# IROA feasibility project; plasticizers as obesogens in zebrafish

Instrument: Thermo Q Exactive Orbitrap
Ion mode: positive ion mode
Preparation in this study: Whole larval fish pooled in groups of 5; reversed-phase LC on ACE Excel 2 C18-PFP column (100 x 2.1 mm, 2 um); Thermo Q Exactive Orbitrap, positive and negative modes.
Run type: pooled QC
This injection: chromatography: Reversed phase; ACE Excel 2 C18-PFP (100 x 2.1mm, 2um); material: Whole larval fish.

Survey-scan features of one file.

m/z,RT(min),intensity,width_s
265.000,0.81,3.5e5,3
191.102,0.81,3.3e5,2
204.562,0.81,2.8e5,2
131.070,0.81,2.8e5,5
225.107,0.81,2.4e5,2
176.060,0.81,1.7e5,2
147.065,0.81,9.5e5,5
111.044,0.81,9.1e5,3
329.142,0.81,8.7e5,2
192.035,0.81,6.2e5,2
204.087,0.81,5.5e5,3
274.068,0.81,5.3e5,2
244.079,0.81,2.4e5,6
263.052,0.81,2.3e5,3
189.073,0.81,2.2e5,2
382.054,0.81,2.0e5,2
186.076,0.81,1.8e5,2
351.125,0.81,1.8e5,2
105.104,0.82,4.7e5,2
178.053,0.82,4.0e5,2
143.543,0.82,2.7e5,2
103.039,0.82,2.5e5,2
83.049,0.82,2.5e5,3
141.041,0.82,2.1e5,1
150.022,0.82,2.0e5,2
118.122,0.82,3.9e5,1
237.062,0.82,3.1e5,2
215.053,0.82,2.1e5,2
258.094,0.82,2.1e5,2
193.054,0.82,1.9e5,2
123.544,0.82,1.8e5,2
210.097,0.82,1.6e5,2
277.089,0.82,1.5e5,3
152.047,0.82,5.7e5,3
193.070,0.82,5.1e5,2
168.533,0.82,1.4e5,1
263.992,0.82,1.4e5,3
182.048,0.83,1.2e6,2
115.087,0.83,9.2e5,2
155.028,0.83,6.1e5,2
121.068,0.83,4.5e5,2
259.075,0.83,2.9e5,1
177.041,0.83,2.6e5,2
156.026,0.83,2.1e5,2
71.073,0.83,1.4e5,2
122.528,0.83,7.6e5,3
176.067,0.83,1.8e5,2
111.020,0.83,1.8e5,3
159.062,0.83,1.7e5,3
160.034,0.84,6.6e5,1
205.082,0.84,4.5e5,13
173.042,0.84,4.0e5,2
192.575,0.84,3.6e5,1
102.034,0.84,2.4e5,3
133.049,0.84,1.1e6,2
154.027,0.84,7.0e5,2
384.143,0.84,2.4e5,1
365.105,0.84,2.3e5,1
102.512,0.84,1.8e5,2
257.074,0.84,1.5e5,1
200.023,0.84,2.7e5,1
124.525,0.84,2.2e5,2
130.966,0.84,2.2e5,5
119.078,0.84,2.0e5,2
130.062,0.85,5.4e5,2
151.047,0.85,2.5e5,1
130.525,0.85,1.7e5,1
88.023,0.85,6.0e5,5
81.521,0.85,5.5e5,3
248.059,0.85,5.0e5,2
221.113,0.85,1.8e5,2
101.060,0.85,1.7e5,2
246.143,0.85,4.1e5,2
175.107,0.85,2.1e5,3
171.052,0.85,1.7e5,1
112.050,0.85,2.2e5,2
421.157,0.86,6.0e5,2
199.063,0.86,1.4e5,2
332.145,0.86,2.5e5,2
203.103,0.86,1.3e5,2
309.092,0.87,5.2e5,6
347.016,0.87,4.5e5,6
174.012,0.87,4.4e5,6
278.079,0.87,4.4e5,2
219.097,0.87,3.1e5,2
161.092,0.87,3.1e5,2
148.096,0.87,7.2e5,2
638.100,0.87,3.5e5,3
339.037,0.87,1.3e5,1
170.032,0.87,1.8e5,2
175.071,0.87,1.4e5,1
249.155,0.88,6.3e5,1
188.103,0.88,4.8e5,2
159.076,0.88,4.7e5,4
116.106,0.88,2.2e5,1
154.059,0.88,1.4e5,1
264.118,0.88,1.4e5,1
332.047,0.88,1.4e5,5
90.055,0.88,1.0e6,7
609.144,0.88,6.5e5,2
127.050,0.88,2.6e5,2
128.071,0.88,2.2e5,4
639.102,0.88,2.1e5,3
205.118,0.88,1.8e5,2
187.071,0.88,9.9e5,4
292.113,0.88,9.0e5,2
162.076,0.88,8.3e5,2
279.119,0.88,8.0e5,2
276.118,0.88,8.0e5,2
106.086,0.88,7.9e5,2
263.146,0.88,7.4e5,1
424.165,0.88,6.1e5,2
152.037,0.88,2.5e5,2
930.186,0.88,2.4e5,2
368.165,0.89,1.2e6,1
193.154,0.89,1.2e6,2
191.102,0.89,9.3e5,2
901.231,0.89,3.5e5,2
114.055,0.89,2.2e5,2
210.163,0.89,1.7e5,1
137.071,0.89,1.2e6,2
134.044,0.89,5.5e5,5
292.575,0.89,1.6e5,3
355.011,0.89,6.0e5,3
70.013,0.89,4.5e5,1
88.039,0.89,3.5e5,4
118.050,0.89,2.0e5,5
146.044,0.89,2.0e5,3
72.055,0.89,1.5e5,2
247.091,0.90,1.2e6,3
102.055,0.90,8.5e5,4
207.170,0.90,5.1e5,2
205.154,0.90,3.5e5,1
647.100,0.90,2.3e5,2
180.007,0.90,1.8e5,2
190.118,0.90,6.2e5,2
623.134,0.90,4.6e5,4
178.009,0.90,4.6e5,3
359.006,0.90,2.8e5,2
158.037,0.90,1.5e5,1
213.123,0.90,1.0e6,2
243.145,0.90,5.2e5,1
245.136,0.90,3.8e5,1
179.008,0.91,3.0e5,2
176.055,0.91,1.4e5,3
251.112,0.91,3.0e5,2
173.129,0.91,3.0e5,2
117.055,0.91,2.8e5,3
86.071,0.91,2.8e5,1
178.090,0.91,1.8e5,3
331.043,0.91,9.7e5,6
179.048,0.91,4.9e5,2
152.022,0.91,3.5e5,6
86.060,0.91,2.6e5,2
128.076,0.91,2.5e5,2
806.205,0.91,1.8e5,1
806.118,0.91,1.7e5,2
231.145,0.91,1.7e5,2
406.155,0.92,9.9e5,2
292.973,0.92,3.6e5,2
160.071,0.92,2.8e5,2
139.062,0.92,2.6e5,2
116.082,0.92,1.9e5,1
142.086,0.92,1.4e5,1
136.048,0.92,5.9e5,3
173.092,0.93,8.2e5,2
184.060,0.93,2.1e5,2
119.081,0.93,1.6e5,2
146.081,0.93,2.4e5,3
163.109,0.93,9.4e5,2
82.026,0.93,2.8e5,7
85.028,0.93,1.5e5,2
108.536,0.93,1.4e5,3
102.091,0.94,1.7e5,3
168.033,0.94,2.8e5,2
191.018,0.94,2.3e5,4
110.009,0.94,1.8e5,9
82.537,0.94,1.4e5,1
70.013,0.94,6.5e5,9
161.897,0.94,2.0e5,1
126.022,0.94,1.7e5,2
323.217,0.95,8.7e5,2
127.050,0.95,2.3e5,2
123.011,0.95,2.1e5,3
153.021,0.95,7.1e5,3
184.094,0.95,5.0e5,3
200.068,0.95,2.6e5,3
299.159,0.95,2.0e5,3
128.071,0.95,1.8e5,3
279.192,0.96,2.5e5,2
146.027,0.96,1.8e5,3
143.081,0.97,7.4e5,3
90.055,0.97,5.3e5,43
219.098,0.97,1.7e5,3
337.015,0.97,5.1e5,8
305.206,0.98,5.7e5,1
148.096,0.98,3.7e5,5
143.032,0.98,2.7e5,4
180.087,0.98,2.6e5,3
118.526,0.98,2.4e5,4
151.039,0.98,1.9e5,2
103.039,0.98,1.0e6,2
185.042,0.98,6.3e5,2
139.531,0.98,5.8e5,2
130.526,0.98,4.3e5,2
109.521,0.98,3.3e5,3
97.029,0.98,2.3e5,5
85.028,0.98,2.2e5,5
127.039,0.98,1.7e5,5
204.043,0.99,4.8e5,2
257.161,0.99,3.4e5,2
142.034,0.99,2.2e5,2
219.170,0.99,1.4e5,3
185.030,1.00,1.9e5,2
142.047,1.00,1.4e5,2
247.202,1.00,1.8e5,3
167.012,1.01,2.6e5,10
130.966,1.01,2.1e5,6
84.080,1.01,2.1e5,3
182.057,1.01,6.0e5,4
100.033,1.01,3.0e5,7
212.113,1.01,2.5e5,2
82.537,1.01,1.4e5,4
184.986,1.01,1.8e5,7
128.019,1.02,3.1e5,8
146.538,1.02,2.9e5,2
217.068,1.02,2.5e5,3
162.997,1.02,2.3e5,5
145.049,1.02,1.7e5,5
158.002,1.02,1.7e5,8
102.034,1.02,6.8e5,5
146.044,1.02,5.5e5,3
84.960,1.02,4.6e5,9
91.027,1.02,4.0e5,9
111.039,1.02,1.9e5,6
92.522,1.02,1.8e5,8
188.091,1.02,2.4e5,2
122.019,1.02,2.2e5,9
102.970,1.02,1.6e5,7
120.024,1.02,1.5e5,7
182.984,1.03,1.0e6,7
159.969,1.03,7.5e5,6
139.982,1.03,6.4e5,5
158.961,1.03,4.7e5,6
128.034,1.03,2.3e5,3
171.992,1.03,1.4e5,6
143.997,1.03,7.6e5,9
229.130,1.03,5.7e5,2
128.071,1.03,2.4e5,3
125.515,1.03,2.0e5,2
148.977,1.03,1.5e5,6
157.011,1.04,3.2e5,2
116.510,1.04,2.0e5,2
189.123,1.04,2.9e5,2
229.118,1.04,2.0e5,2
232.129,1.05,1.5e5,2
145.035,1.05,1.3e5,10
143.081,1.05,1.8e5,4
125.018,1.05,1.7e5,2
148.060,1.05,1.1e6,2
106.050,1.05,3.0e5,2
130.050,1.05,2.2e5,6
220.049,1.05,2.2e5,2
170.042,1.05,2.2e5,3
176.984,1.06,9.2e5,3
179.022,1.06,6.1e5,2
178.053,1.06,4.6e5,2
131.534,1.06,2.3e5,2
105.536,1.06,1.9e5,2
200.097,1.06,1.5e5,2
78.520,1.06,1.5e5,2
99.034,1.06,8.2e5,3
125.552,1.06,3.9e5,2
98.512,1.06,3.6e5,2
371.019,1.06,3.3e5,4
134.561,1.06,2.7e5,2
197.077,1.06,2.7e5,2
97.033,1.06,1.6e5,2
206.023,1.06,1.4e5,2
175.071,1.06,1.4e5,3
215.039,1.06,1.4e5,2
173.165,1.06,1.4e5,1
126.049,1.06,1.3e5,2
114.044,1.07,1.2e6,2
107.020,1.07,1.0e6,2
105.540,1.07,7.1e5,2
113.964,1.07,3.7e5,2
273.081,1.07,2.9e5,2
97.050,1.07,2.5e5,2
177.070,1.07,2.2e5,2
117.048,1.07,2.0e5,2
252.029,1.07,1.7e5,2
161.997,1.07,1.4e5,2
115.007,1.07,1.4e5,2
189.073,1.07,5.3e5,1
198.087,1.07,3.3e5,2
108.541,1.07,2.0e5,3
218.010,1.07,1.4e5,3
226.118,1.07,1.4e5,2
87.525,1.08,1.1e6,3
278.091,1.08,3.8e5,2
126.066,1.08,1.8e5,2
252.077,1.08,4.0e5,2
246.090,1.08,1.9e5,2
78.520,1.08,1.7e5,1
230.095,1.08,6.0e5,2
136.048,1.08,4.7e5,6
273.111,1.08,1.5e5,1
246.108,1.08,1.4e5,2
70.013,1.09,3.7e5,2
390.189,1.10,5.3e5,2
131.118,1.10,4.3e5,2
202.039,1.10,4.2e5,3
235.165,1.10,4.1e5,2
319.117,1.10,2.0e5,3
73.078,1.10,1.9e5,2
162.075,1.10,1.5e5,2
257.147,1.10,1.7e5,2
162.050,1.10,4.6e5,3
81.521,1.11,5.7e5,3
189.123,1.11,2.2e5,2
146.092,1.11,1.5e5,2
70.013,1.11,5.7e5,3
217.118,1.11,3.8e5,2
118.526,1.11,1.9e5,2
109.521,1.12,2.2e5,2
143.032,1.12,2.1e5,2
130.008,1.12,1.7e5,3
130.966,1.12,2.2e5,4
118.222,1.12,1.7e5,1
102.970,1.12,1.6e5,4
158.961,1.12,4.7e5,4
298.130,1.12,4.2e5,2
171.992,1.12,1.5e5,3
132.066,1.13,1.1e6,2
181.052,1.13,1.1e6,2
160.096,1.13,5.6e5,2
219.008,1.13,2.7e5,2
158.003,1.13,1.7e5,3
110.009,1.13,1.6e5,3
84.960,1.13,4.2e5,4
184.985,1.13,1.6e5,3
92.522,1.13,1.4e5,3
91.027,1.13,4.1e5,3
128.019,1.13,2.6e5,2
162.998,1.13,2.1e5,4
122.019,1.13,1.8e5,3
88.023,1.14,1.2e6,2
143.997,1.14,6.3e5,3
139.982,1.14,5.7e5,4
167.012,1.14,2.1e5,3
100.033,1.14,1.9e5,2
148.976,1.14,1.4e5,3
171.076,1.14,1.2e6,2
79.021,1.14,4.5e5,1
102.034,1.14,3.6e5,3
101.003,1.14,1.4e5,1
104.071,1.15,7.3e5,2
126.052,1.15,3.8e5,2
129.102,1.15,3.1e5,2
112.028,1.15,2.8e5,1
132.523,1.15,2.6e5,3
150.039,1.15,1.4e5,2
176.103,1.16,5.1e5,2
121.014,1.16,3.0e5,5
119.519,1.16,9.0e5,5
142.086,1.16,8.9e5,2
76.039,1.16,8.3e5,2
173.092,1.16,7.4e5,2
100.039,1.16,3.2e5,3
170.078,1.16,2.9e5,2
146.081,1.16,2.3e5,2
157.025,1.16,1.6e5,4
191.023,1.16,1.4e5,5
219.017,1.17,1.4e6,5
113.021,1.17,7.6e5,4
190.964,1.17,5.4e5,5
187.107,1.17,4.5e5,3
74.024,1.17,3.0e5,2
178.053,1.17,2.7e5,3
153.058,1.17,2.0e5,2
219.133,1.17,1.9e5,2
201.006,1.17,9.3e5,5
116.528,1.17,3.2e5,5
275.008,1.17,2.5e5,4
141.031,1.17,2.5e5,5
309.048,1.17,1.5e5,5
94.065,1.17,3.5e5,6
74.002,1.17,2.1e5,5
233.982,1.18,1.2e6,4
131.027,1.18,4.0e5,5
146.996,1.18,7.4e5,6
94.515,1.18,5.9e5,6
113.964,1.18,4.0e5,7
92.012,1.18,1.9e5,5
221.050,1.18,1.6e5,5
205.987,1.18,1.5e5,4
231.989,1.18,1.3e5,5
237.028,1.19,9.5e5,5
193.001,1.19,7.7e5,6
